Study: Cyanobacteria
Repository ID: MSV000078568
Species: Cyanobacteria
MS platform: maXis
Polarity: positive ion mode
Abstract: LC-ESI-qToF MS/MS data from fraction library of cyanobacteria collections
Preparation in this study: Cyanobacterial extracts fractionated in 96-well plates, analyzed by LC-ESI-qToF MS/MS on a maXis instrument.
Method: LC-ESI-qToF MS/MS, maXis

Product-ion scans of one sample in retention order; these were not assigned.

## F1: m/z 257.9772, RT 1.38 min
119.0861 Th / 84
134.9568 Th / 296
136.8993 Th / 78
144.9169 Th / 92
151.9220 Th / 83
153.0050 Th / 91
178.9463 Th / 1000
179.9495 Th / 118
180.9442 Th / 161
181.1334 Th / 81
181.9700 Th / 80
183.8461 Th / 81
196.9579 Th / 119
198.9289 Th / 81
211.1998 Th / 81
212.9724 Th / 86
219.9306 Th / 94
256.2633 Th / 156

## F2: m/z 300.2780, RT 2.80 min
140.1439 Th / 45
162.9729 Th / 107
219.0614 Th / 36
222.0082 Th / 31
223.0954 Th / 33
225.1089 Th / 35
227.2070 Th / 33
235.1014 Th / 35
235.1704 Th / 73
239.2348 Th / 32
240.9845 Th / 78
261.2473 Th / 33
263.7354 Th / 59
265.1478 Th / 32
283.1779 Th / 57
298.1356 Th / 50
298.3128 Th / 39
300.2782 Th / 1000

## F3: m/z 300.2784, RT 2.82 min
140.1412 Th / 117
143.1092 Th / 33
162.9753 Th / 70
207.0959 Th / 31
207.1790 Th / 32
209.1488 Th / 49
214.0618 Th / 31
221.0452 Th / 33
222.0044 Th / 32
234.0739 Th / 33
240.9843 Th / 58
244.1244 Th / 31
254.0498 Th / 29
258.0721 Th / 33
263.7357 Th / 50
283.1769 Th / 30
298.3119 Th / 42
300.2782 Th / 1000

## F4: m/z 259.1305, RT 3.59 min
122.0342 Th / 86
125.0938 Th / 79
159.1438 Th / 81
178.1008 Th / 69
179.9609 Th / 99
180.9890 Th / 69
189.1629 Th / 87
192.8843 Th / 79
197.9758 Th / 122
207.1758 Th / 130
219.0845 Th / 71
230.0806 Th / 81
236.1151 Th / 107
237.9597 Th / 79
257.1550 Th / 95
257.1790 Th / 74
257.2447 Th / 69
259.1303 Th / 1000

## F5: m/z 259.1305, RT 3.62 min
95.0442 Th / 54
95.0889 Th / 53
96.9591 Th / 55
97.1042 Th / 65
133.0840 Th / 57
135.1144 Th / 57
146.0956 Th / 106
161.9478 Th / 55
177.0636 Th / 60
179.9603 Th / 58
181.0816 Th / 65
191.0971 Th / 89
201.0905 Th / 53
201.9947 Th / 60
226.1066 Th / 78
236.1148 Th / 80
257.0961 Th / 106
259.1303 Th / 1000

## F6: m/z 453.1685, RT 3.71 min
123.0408 Th / 89
135.0427 Th / 76
167.0760 Th / 68
182.9997 Th / 69
195.0072 Th / 78
219.0666 Th / 83
221.0506 Th / 71
243.1018 Th / 69
247.1307 Th / 88
279.1190 Th / 69
295.1570 Th / 91
307.1272 Th / 78
313.1451 Th / 96
330.9588 Th / 79
335.2232 Th / 69
405.1879 Th / 74
451.2238 Th / 102
453.1648 Th / 1000

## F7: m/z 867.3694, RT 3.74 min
147.9975 Th / 82
233.1184 Th / 69
288.9091 Th / 80
306.9949 Th / 71
410.8567 Th / 75
418.1869 Th / 77
437.1885 Th / 75
439.1263 Th / 80
453.1659 Th / 1000
454.1728 Th / 334
455.1594 Th / 210
455.2747 Th / 82
463.1092 Th / 99
469.3231 Th / 99
532.7749 Th / 73
602.4007 Th / 73
704.9565 Th / 77
771.4572 Th / 89

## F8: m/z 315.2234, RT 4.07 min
101.0122 Th / 91
129.9184 Th / 80
133.0954 Th / 82
166.0947 Th / 94
167.0760 Th / 107
182.9566 Th / 80
189.0857 Th / 79
200.0701 Th / 79
202.9121 Th / 101
235.1291 Th / 159
236.0903 Th / 105
250.9309 Th / 96
252.9020 Th / 86
264.2466 Th / 86
313.1472 Th / 149
313.1732 Th / 129
313.2116 Th / 206
315.2248 Th / 1000

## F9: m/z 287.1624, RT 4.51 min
111.1168 Th / 74
116.1038 Th / 68
121.1018 Th / 81
152.9980 Th / 89
153.1310 Th / 66
183.0703 Th / 76
197.9566 Th / 104
217.1068 Th / 69
218.0698 Th / 81
225.0939 Th / 74
225.9218 Th / 71
229.9361 Th / 71
248.1211 Th / 73
255.0343 Th / 71
258.8978 Th / 69
269.1815 Th / 69
283.0505 Th / 102
287.1630 Th / 1000

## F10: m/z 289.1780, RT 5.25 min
133.0843 Th / 65
133.1738 Th / 70
136.9741 Th / 46
140.1085 Th / 111
144.1093 Th / 54
145.1041 Th / 63
209.1142 Th / 78
220.9323 Th / 188
229.0796 Th / 52
230.9208 Th / 50
241.1235 Th / 50
251.0640 Th / 55
256.8650 Th / 57
273.2204 Th / 48
287.1143 Th / 50
287.1606 Th / 89
287.3129 Th / 101
289.1769 Th / 1000

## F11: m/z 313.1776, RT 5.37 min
141.0900 Th / 62
158.9680 Th / 79
189.0504 Th / 77
189.9325 Th / 88
214.9155 Th / 135
217.1152 Th / 63
219.8747 Th / 85
230.8878 Th / 67
251.1677 Th / 68
252.2381 Th / 62
252.9055 Th / 65
273.1004 Th / 70
277.2239 Th / 79
278.2853 Th / 73
291.6834 Th / 62
293.2865 Th / 71
311.1569 Th / 152
313.1763 Th / 1000

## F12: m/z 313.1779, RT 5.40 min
50.9932 Th / 17
132.9833 Th / 16
138.0571 Th / 17
141.1470 Th / 20
149.0602 Th / 16
155.0679 Th / 16
170.9264 Th / 16
183.0706 Th / 17
207.1647 Th / 18
221.1815 Th / 24
233.1127 Th / 18
247.1783 Th / 17
251.1556 Th / 24
272.0757 Th / 18
272.2924 Th / 16
290.1530 Th / 16
297.0998 Th / 18
313.1784 Th / 1000

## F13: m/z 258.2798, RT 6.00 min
109.1055 Th / 61
155.1124 Th / 45
175.9666 Th / 46
178.9466 Th / 46
181.0828 Th / 51
183.1159 Th / 54
187.9876 Th / 46
189.0807 Th / 45
210.0737 Th / 53
218.0108 Th / 55
218.9345 Th / 45
219.0287 Th / 54
228.0836 Th / 51
232.9303 Th / 50
243.0619 Th / 50
256.2645 Th / 62
256.2999 Th / 204
258.2790 Th / 1000

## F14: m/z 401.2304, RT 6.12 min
150.0629 Th / 40
173.0588 Th / 41
233.0975 Th / 44
292.1599 Th / 40
294.0032 Th / 38
296.0714 Th / 42
311.1486 Th / 44
312.0972 Th / 40
322.1090 Th / 43
353.2439 Th / 75
359.2103 Th / 38
360.9561 Th / 40
382.2469 Th / 41
398.6572 Th / 49
399.2185 Th / 61
399.2667 Th / 42
399.3071 Th / 101
401.2305 Th / 1000

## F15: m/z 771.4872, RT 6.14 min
107.9652 Th / 42
158.9583 Th / 63
161.0984 Th / 62
199.0951 Th / 56
221.0986 Th / 44
362.9236 Th / 51
377.1745 Th / 49
429.0510 Th / 60
472.1179 Th / 49
512.8403 Th / 44
619.8135 Th / 47
634.0756 Th / 43
656.9508 Th / 43
682.7305 Th / 49
685.0935 Th / 47
766.6680 Th / 46
769.7627 Th / 56
771.4853 Th / 1000

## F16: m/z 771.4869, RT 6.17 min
292.2281 Th / 40
301.1444 Th / 46
425.2422 Th / 43
456.1298 Th / 41
514.2431 Th / 43
525.0773 Th / 50
550.1845 Th / 42
553.3307 Th / 54
605.0918 Th / 40
625.7191 Th / 42
655.1974 Th / 39
660.0000 Th / 39
716.7861 Th / 42
744.8217 Th / 39
751.5176 Th / 60
767.5336 Th / 48
769.3740 Th / 39
771.4835 Th / 1000

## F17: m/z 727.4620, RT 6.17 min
244.1308 Th / 40
259.1189 Th / 30
263.9403 Th / 31
265.9618 Th / 34
292.8954 Th / 34
301.1497 Th / 47
301.1755 Th / 52
356.8879 Th / 42
365.9534 Th / 36
420.2234 Th / 34
446.8054 Th / 30
475.9660 Th / 35
509.7577 Th / 35
616.1771 Th / 34
641.3635 Th / 30
679.2769 Th / 30
682.8919 Th / 34
727.4603 Th / 1000

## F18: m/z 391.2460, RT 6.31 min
132.9855 Th / 49
149.0369 Th / 52
149.0941 Th / 43
183.0701 Th / 49
190.1193 Th / 45
197.0529 Th / 53
237.1378 Th / 45
255.9757 Th / 59
267.0596 Th / 46
305.0907 Th / 44
305.1653 Th / 74
349.1916 Th / 56
352.6963 Th / 46
388.3685 Th / 57
389.1706 Th / 44
389.2284 Th / 60
389.2644 Th / 282
391.2451 Th / 1000

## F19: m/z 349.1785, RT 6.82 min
131.0485 Th / 73
135.1169 Th / 98
145.1040 Th / 89
177.0452 Th / 64
214.1285 Th / 88
230.8812 Th / 73
257.1007 Th / 67
258.9422 Th / 67
274.9619 Th / 91
277.1676 Th / 84
283.2007 Th / 69
287.3016 Th / 67
305.2111 Th / 125
327.0424 Th / 79
331.1149 Th / 69
347.1377 Th / 64
347.2512 Th / 120
349.1765 Th / 1000

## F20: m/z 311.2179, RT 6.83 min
107.0159 Th / 59
107.9650 Th / 57
143.0328 Th / 71
145.1159 Th / 63
169.1044 Th / 53
179.9142 Th / 73
201.0795 Th / 58
247.0778 Th / 47
270.3185 Th / 54
293.1469 Th / 47
309.1319 Th / 69
309.2025 Th / 1000
311.2174 Th / 137

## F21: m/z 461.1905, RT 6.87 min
93.0736 Th / 74
120.9899 Th / 80
149.9970 Th / 62
191.0671 Th / 62
194.8852 Th / 63
214.9185 Th / 60
237.0734 Th / 60
238.1256 Th / 60
269.9850 Th / 79
309.1995 Th / 76
325.1628 Th / 68
352.9242 Th / 69
356.1172 Th / 1000
356.8459 Th / 65
357.1232 Th / 390
358.1206 Th / 148
417.2475 Th / 62
458.1503 Th / 85

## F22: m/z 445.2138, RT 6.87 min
149.1329 Th / 90
221.1160 Th / 80
229.1939 Th / 84
275.1238 Th / 115
306.2876 Th / 97
308.6712 Th / 107
308.9475 Th / 90
309.2044 Th / 158
315.1669 Th / 124
340.1434 Th / 1000
341.1457 Th / 244
359.0336 Th / 90
373.3416 Th / 90
381.1617 Th / 80
383.1499 Th / 101
396.8468 Th / 95
423.6956 Th / 86
445.2074 Th / 143

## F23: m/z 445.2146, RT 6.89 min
128.9700 Th / 102
189.0834 Th / 69
189.1600 Th / 85
231.0841 Th / 75
313.1070 Th / 77
316.1607 Th / 81
318.1420 Th / 89
319.1545 Th / 71
325.1235 Th / 71
340.1432 Th / 1000
341.1512 Th / 350
374.1613 Th / 73
431.3250 Th / 75
441.2730 Th / 77
443.2943 Th / 71
443.3304 Th / 83
443.3785 Th / 89
445.2130 Th / 128

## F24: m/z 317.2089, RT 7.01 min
113.0570 Th / 58
135.1167 Th / 65
179.1379 Th / 58
183.1155 Th / 65
190.0009 Th / 66
237.1128 Th / 63
249.1905 Th / 66
258.3081 Th / 69
270.9042 Th / 69
275.2025 Th / 59
279.2686 Th / 71
290.9018 Th / 63
312.1034 Th / 61
314.9862 Th / 58
315.1058 Th / 151
315.1486 Th / 102
315.2235 Th / 587
317.2090 Th / 1000

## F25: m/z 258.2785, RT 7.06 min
74.0336 Th / 52
95.0871 Th / 76
107.0880 Th / 70
111.0768 Th / 56
113.9925 Th / 56
135.1147 Th / 60
161.1361 Th / 55
165.1551 Th / 55
167.0043 Th / 58
171.1136 Th / 67
176.9050 Th / 76
189.1628 Th / 99
194.0749 Th / 55
209.1026 Th / 66
211.2088 Th / 51
228.0625 Th / 62
256.2594 Th / 56
258.2797 Th / 1000

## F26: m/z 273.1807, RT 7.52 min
81.0419 Th / 62
95.0870 Th / 71
118.0914 Th / 63
128.0719 Th / 58
133.0611 Th / 58
136.1205 Th / 67
139.1112 Th / 60
158.9656 Th / 58
192.0780 Th / 75
193.9749 Th / 70
212.2102 Th / 161
229.2162 Th / 235
230.0956 Th / 91
230.2195 Th / 457
231.2221 Th / 175
254.2493 Th / 59
271.1222 Th / 79
273.1800 Th / 1000

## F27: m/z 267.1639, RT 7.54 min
95.0834 Th / 47
97.1006 Th / 49
109.0986 Th / 53
117.0946 Th / 63
126.0129 Th / 53
139.1116 Th / 57
145.1211 Th / 50
157.0471 Th / 63
191.1749 Th / 68
194.1279 Th / 76
209.1922 Th / 68
211.2057 Th / 134
225.1508 Th / 49
226.1404 Th / 57
229.2165 Th / 1000
230.2170 Th / 49
247.2265 Th / 155
251.2031 Th / 74

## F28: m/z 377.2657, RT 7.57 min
120.0613 Th / 62
149.0223 Th / 62
175.0358 Th / 63
185.0601 Th / 69
236.0479 Th / 58
251.1773 Th / 106
273.1828 Th / 97
301.2166 Th / 104
302.2328 Th / 62
311.1378 Th / 69
317.2231 Th / 57
318.1785 Th / 68
332.1371 Th / 68
335.2237 Th / 116
353.2383 Th / 62
371.1759 Th / 54
375.2560 Th / 76
377.2657 Th / 1000

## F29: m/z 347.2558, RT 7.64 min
107.9671 Th / 32
109.1138 Th / 35
145.1016 Th / 42
151.9263 Th / 42
169.1096 Th / 38
207.1386 Th / 33
215.1344 Th / 35
257.1933 Th / 45
269.1092 Th / 33
278.8966 Th / 33
283.2141 Th / 37
304.1769 Th / 54
304.2429 Th / 40
311.1864 Th / 32
327.1972 Th / 33
345.1548 Th / 77
345.2399 Th / 50
347.2541 Th / 1000

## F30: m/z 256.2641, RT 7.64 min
100.0764 Th / 34
109.1159 Th / 30
116.1058 Th / 35
133.1025 Th / 41
150.8391 Th / 34
151.0224 Th / 29
158.1582 Th / 37
165.0885 Th / 28
183.1265 Th / 38
197.0947 Th / 38
199.1172 Th / 43
203.0968 Th / 45
209.0881 Th / 35
226.1458 Th / 28
256.2629 Th / 1000

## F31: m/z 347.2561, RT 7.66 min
105.0670 Th / 67
109.0807 Th / 72
119.0452 Th / 85
129.0695 Th / 98
149.0942 Th / 74
167.0842 Th / 76
189.1246 Th / 76
211.1454 Th / 75
217.0892 Th / 74
275.8872 Th / 61
307.2257 Th / 74
309.0774 Th / 72
317.0605 Th / 65
328.3039 Th / 76
344.2272 Th / 62
345.1552 Th / 69
345.2366 Th / 126
347.2557 Th / 1000

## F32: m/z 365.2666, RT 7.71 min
119.0907 Th / 91
123.1139 Th / 91
143.0877 Th / 78
158.9617 Th / 114
226.8858 Th / 78
230.1048 Th / 93
266.2049 Th / 79
286.1425 Th / 78
286.3152 Th / 76
306.2947 Th / 85
313.8787 Th / 78
336.1354 Th / 84
337.6710 Th / 109
361.2508 Th / 90
362.1971 Th / 88
363.1634 Th / 133
363.2488 Th / 197
365.2663 Th / 1000

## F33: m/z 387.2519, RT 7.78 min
180.0767 Th / 49
181.0835 Th / 99
217.1206 Th / 280
218.1253 Th / 109
219.1296 Th / 51
258.1609 Th / 208
259.1575 Th / 93
273.1462 Th / 67
287.1631 Th / 72
298.1486 Th / 65
299.1613 Th / 1000
300.1637 Th / 161
301.1681 Th / 79
319.2301 Th / 53
369.2399 Th / 179
370.2444 Th / 97
371.2465 Th / 74
387.2491 Th / 763

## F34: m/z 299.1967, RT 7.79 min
109.1052 Th / 78
111.0430 Th / 82
115.0849 Th / 70
121.1144 Th / 86
139.0734 Th / 77
139.1116 Th / 134
140.1157 Th / 95
142.1770 Th / 75
157.1263 Th / 70
168.1504 Th / 66
169.1300 Th / 74
181.1573 Th / 66
185.8918 Th / 75
237.2274 Th / 78
238.2240 Th / 162
256.2317 Th / 93
297.0898 Th / 104
299.1937 Th / 1000

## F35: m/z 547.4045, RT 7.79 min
191.1795 Th / 43
195.1711 Th / 42
255.2431 Th / 42
293.1783 Th / 1000
293.2243 Th / 80
294.1251 Th / 53
294.1792 Th / 300
295.1769 Th / 44
311.1890 Th / 586
312.1899 Th / 93
313.1940 Th / 63
437.2383 Th / 41
477.3241 Th / 42
545.3877 Th / 45
547.4011 Th / 255

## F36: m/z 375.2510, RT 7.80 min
57.9218 Th / 57
137.0949 Th / 61
147.0835 Th / 62
188.0635 Th / 66
220.2699 Th / 76
251.1799 Th / 50
272.1503 Th / 50
293.1813 Th / 211
293.3611 Th / 61
299.1953 Th / 57
311.1895 Th / 98
312.1877 Th / 54
313.2893 Th / 62
334.2034 Th / 66
353.1777 Th / 69
372.2548 Th / 162
373.2643 Th / 186
375.2500 Th / 1000

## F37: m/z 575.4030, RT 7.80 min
135.1629 Th / 62
158.9628 Th / 58
201.1487 Th / 56
209.0359 Th / 50
237.2196 Th / 150
259.2086 Th / 55
277.2070 Th / 74
295.2191 Th / 103
297.1296 Th / 51
299.1946 Th / 980
300.1992 Th / 193
320.2070 Th / 54
322.1422 Th / 60
323.2614 Th / 82
325.7402 Th / 50
380.2949 Th / 60
573.3402 Th / 53
575.4014 Th / 1000

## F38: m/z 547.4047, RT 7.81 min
293.1785 Th / 1000
294.1830 Th / 198
299.2016 Th / 48
311.1891 Th / 669
312.1923 Th / 111
329.1977 Th / 93
330.2061 Th / 60
545.2928 Th / 41
547.4034 Th / 244

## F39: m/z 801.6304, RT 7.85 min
172.8130 Th / 76
246.1096 Th / 74
284.1535 Th / 93
291.8304 Th / 86
293.1791 Th / 736
294.1830 Th / 331
303.1373 Th / 91
311.1894 Th / 505
324.2061 Th / 84
377.3179 Th / 74
416.2084 Th / 74
429.3029 Th / 74
463.2545 Th / 88
473.3343 Th / 78
547.4045 Th / 1000
548.4081 Th / 508
549.4152 Th / 112
550.3924 Th / 86

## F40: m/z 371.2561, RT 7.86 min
121.1037 Th / 52
129.0693 Th / 45
148.1138 Th / 46
150.1335 Th / 47
155.0825 Th / 48
166.0796 Th / 44
169.0992 Th / 78
173.1057 Th / 46
187.0853 Th / 58
216.1368 Th / 52
245.1607 Th / 50
313.1796 Th / 103
325.2184 Th / 51
328.2384 Th / 52
330.2174 Th / 47
346.2298 Th / 54
369.2384 Th / 464
371.2564 Th / 1000

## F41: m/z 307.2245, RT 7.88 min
95.0889 Th / 25
125.0647 Th / 25
133.0978 Th / 26
149.1279 Th / 27
161.0589 Th / 27
162.1404 Th / 27
167.1096 Th / 32
179.0694 Th / 27
209.1491 Th / 47
229.0882 Th / 28
250.8806 Th / 26
259.2414 Th / 79
263.1157 Th / 25
266.9324 Th / 25
290.1895 Th / 26
305.1562 Th / 150
305.2462 Th / 89
307.2238 Th / 1000

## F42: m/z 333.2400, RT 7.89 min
107.0220 Th / 85
123.1204 Th / 100
129.9866 Th / 93
131.0917 Th / 117
132.0894 Th / 96
171.1160 Th / 91
184.1188 Th / 132
201.1640 Th / 132
211.1535 Th / 98
239.2396 Th / 87
243.2112 Th / 93
267.2089 Th / 137
268.2151 Th / 85
285.2184 Th / 197
294.1767 Th / 87
331.2221 Th / 98
331.2595 Th / 343
333.2385 Th / 1000

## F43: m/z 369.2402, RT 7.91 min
124.1120 Th / 61
142.0831 Th / 58
145.0922 Th / 55
159.1138 Th / 59
184.8924 Th / 59
208.1196 Th / 59
218.1637 Th / 51
225.1684 Th / 58
233.1309 Th / 50
299.1978 Th / 104
313.1741 Th / 61
327.1904 Th / 52
327.2307 Th / 90
327.2660 Th / 52
350.2860 Th / 62
355.0702 Th / 55
367.1902 Th / 94
369.2400 Th / 1000

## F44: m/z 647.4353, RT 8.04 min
102.0854 Th / 51
121.0731 Th / 59
132.9924 Th / 59
147.0500 Th / 56
227.0867 Th / 64
283.1172 Th / 55
283.2109 Th / 57
296.1671 Th / 63
333.2626 Th / 66
343.1941 Th / 1000
343.2774 Th / 53
344.1954 Th / 311
345.2022 Th / 83
345.2389 Th / 52
347.2477 Th / 51
349.2187 Th / 160
361.2003 Th / 122
384.2260 Th / 55

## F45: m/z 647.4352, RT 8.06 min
211.0609 Th / 60
233.8604 Th / 64
321.2474 Th / 61
343.1928 Th / 1000
344.1918 Th / 133
345.1893 Th / 87
345.2422 Th / 65
346.2408 Th / 60
349.2112 Th / 99
350.2107 Th / 63
351.2380 Th / 67
361.1979 Th / 107
362.2165 Th / 64
370.8882 Th / 61
405.1842 Th / 72
468.6508 Th / 98
496.3429 Th / 61
647.4408 Th / 98

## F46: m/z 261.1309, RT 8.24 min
139.1065 Th / 67
182.0722 Th / 57
188.0092 Th / 74
191.1771 Th / 64
201.1133 Th / 57
203.1364 Th / 55
207.0984 Th / 68
219.9396 Th / 56
221.1426 Th / 64
221.9513 Th / 55
225.0845 Th / 60
257.1008 Th / 114
258.2823 Th / 122
259.0786 Th / 81
259.2176 Th / 64
259.2401 Th / 63
259.2817 Th / 190
261.1311 Th / 1000

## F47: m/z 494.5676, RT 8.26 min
219.0937 Th / 92
281.2585 Th / 116
288.9202 Th / 94
301.1304 Th / 102
355.1040 Th / 94
356.1219 Th / 187
365.1465 Th / 96
369.3190 Th / 92
444.1850 Th / 175
445.1877 Th / 139
446.1898 Th / 98
447.1838 Th / 129
473.9098 Th / 135
491.2382 Th / 100
492.1954 Th / 98
492.3061 Th / 102
492.8130 Th / 94
494.5660 Th / 1000

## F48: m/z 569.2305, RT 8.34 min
157.0464 Th / 50
158.9632 Th / 58
226.9542 Th / 56
235.1248 Th / 58
263.1315 Th / 56
294.9403 Th / 65
317.1231 Th / 56
353.8512 Th / 49
358.2262 Th / 56
362.9266 Th / 116
363.9292 Th / 52
397.2346 Th / 58
399.2244 Th / 66
435.1724 Th / 50
461.1788 Th / 53
493.3359 Th / 53
494.5656 Th / 54
569.2275 Th / 1000

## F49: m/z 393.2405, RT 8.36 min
117.0706 Th / 52
149.0210 Th / 60
158.9655 Th / 56
239.2231 Th / 53
245.0328 Th / 73
272.2458 Th / 59
305.2676 Th / 55
307.1980 Th / 141
308.2017 Th / 79
313.2088 Th / 157
325.2040 Th / 131
343.2179 Th / 52
347.1435 Th / 55
353.1033 Th / 51
353.2035 Th / 59
362.1891 Th / 51
391.2845 Th / 59
393.2396 Th / 1000

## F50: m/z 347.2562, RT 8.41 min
91.0583 Th / 25
126.0593 Th / 23
145.1061 Th / 28
146.1004 Th / 27
151.0928 Th / 23
162.1022 Th / 28
179.1379 Th / 25
215.1749 Th / 30
261.1273 Th / 31
289.8639 Th / 29
301.2091 Th / 24
301.8587 Th / 30
303.2238 Th / 28
326.1499 Th / 29
344.2028 Th / 23
345.1496 Th / 69
345.2394 Th / 289
347.2545 Th / 1000

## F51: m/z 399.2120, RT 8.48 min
131.0712 Th / 7
168.9645 Th / 7
215.0466 Th / 7
218.8428 Th / 10
239.2015 Th / 8
242.0293 Th / 8
243.0724 Th / 21
244.0772 Th / 8
245.0857 Th / 11
291.0717 Th / 7
315.1524 Th / 8
328.1660 Th / 9
362.3367 Th / 8
386.2645 Th / 8
389.2195 Th / 7
397.1686 Th / 7
397.2700 Th / 15
399.2100 Th / 1000

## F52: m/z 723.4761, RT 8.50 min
177.1033 Th / 62
191.1082 Th / 69
213.0491 Th / 66
333.6764 Th / 69
348.2284 Th / 58
395.2422 Th / 70
395.3689 Th / 65
396.2555 Th / 60
399.2104 Th / 1000
400.2094 Th / 248
401.2125 Th / 163
402.3406 Th / 86
402.7199 Th / 59
407.2257 Th / 69
447.9111 Th / 75
533.3260 Th / 63
570.3636 Th / 65
721.4456 Th / 65

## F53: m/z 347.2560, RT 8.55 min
95.0833 Th / 25
115.0703 Th / 27
116.8857 Th / 26
131.0852 Th / 26
147.0598 Th / 28
173.0955 Th / 28
189.1164 Th / 26
221.0778 Th / 28
263.8464 Th / 25
286.3077 Th / 27
291.2320 Th / 24
315.1567 Th / 37
325.2170 Th / 28
326.1545 Th / 37
329.2060 Th / 27
345.1595 Th / 33
345.1956 Th / 26
347.2567 Th / 1000

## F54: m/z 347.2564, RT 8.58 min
54.8967 Th / 34
129.9889 Th / 33
171.1759 Th / 43
191.9124 Th / 45
199.0188 Th / 43
243.2043 Th / 43
270.1678 Th / 34
271.1698 Th / 32
283.2742 Th / 36
286.3105 Th / 32
301.2161 Th / 46
303.2263 Th / 34
324.1190 Th / 35
345.0788 Th / 39
345.1525 Th / 51
345.2032 Th / 43
345.2430 Th / 77
347.2550 Th / 1000

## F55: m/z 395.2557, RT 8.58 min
107.0879 Th / 91
169.0033 Th / 66
170.9911 Th / 70
199.0019 Th / 100
233.1304 Th / 91
243.1298 Th / 68
250.8806 Th / 66
307.2086 Th / 68
315.1652 Th / 70
326.2113 Th / 61
331.1799 Th / 141
333.1640 Th / 60
340.1938 Th / 63
353.1781 Th / 61
355.1707 Th / 66
356.1729 Th / 93
393.2090 Th / 194
395.2550 Th / 1000

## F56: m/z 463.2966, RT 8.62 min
193.1634 Th / 346
206.9780 Th / 369
211.1304 Th / 292
219.1727 Th / 354
226.9454 Th / 277
242.2802 Th / 292
284.9448 Th / 300
342.1752 Th / 377
363.2503 Th / 300
373.2104 Th / 408
395.2621 Th / 285
398.8908 Th / 315
402.8198 Th / 323
423.1913 Th / 315
461.2306 Th / 277
461.2889 Th / 531
461.3345 Th / 308
463.2957 Th / 1000

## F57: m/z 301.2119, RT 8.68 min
97.1024 Th / 65
101.0945 Th / 65
110.1098 Th / 75
131.1079 Th / 85
138.1342 Th / 103
153.1259 Th / 72
164.1540 Th / 65
173.1608 Th / 87
181.1578 Th / 68
187.1535 Th / 71
190.0397 Th / 69
201.1643 Th / 74
240.2392 Th / 180
257.2473 Th / 603
258.2525 Th / 975
259.2561 Th / 265
276.2566 Th / 166
301.2123 Th / 1000

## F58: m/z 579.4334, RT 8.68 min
111.0433 Th / 58
181.0828 Th / 62
181.1310 Th / 90
214.9857 Th / 63
224.0974 Th / 57
283.0737 Th / 64
301.2107 Th / 1000
302.2159 Th / 291
329.0541 Th / 64
340.1320 Th / 96
383.2397 Th / 65
497.1685 Th / 57
542.3736 Th / 65
544.3964 Th / 65
576.3901 Th / 58
577.3657 Th / 134
577.8850 Th / 59
579.4346 Th / 887

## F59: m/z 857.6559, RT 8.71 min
149.0598 Th / 59
161.1181 Th / 61
237.1650 Th / 55
299.1884 Th / 59
301.2112 Th / 1000
302.1771 Th / 54
302.2160 Th / 140
305.0902 Th / 55
341.1672 Th / 54
367.2175 Th / 65
454.3110 Th / 73
579.4338 Th / 74
580.4296 Th / 58
619.3313 Th / 54
622.3116 Th / 59
794.4112 Th / 55
823.5060 Th / 58
857.6496 Th / 255

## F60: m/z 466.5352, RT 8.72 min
112.1153 Th / 62
161.1030 Th / 64
212.1467 Th / 65
214.2565 Th / 71
221.1158 Th / 58
238.2912 Th / 59
242.2802 Th / 59
243.2912 Th / 61
295.2392 Th / 68
302.1979 Th / 62
349.2319 Th / 74
413.8512 Th / 67
422.8597 Th / 59
427.2050 Th / 70
427.2502 Th / 70
460.1968 Th / 82
463.3012 Th / 121
466.5316 Th / 1000
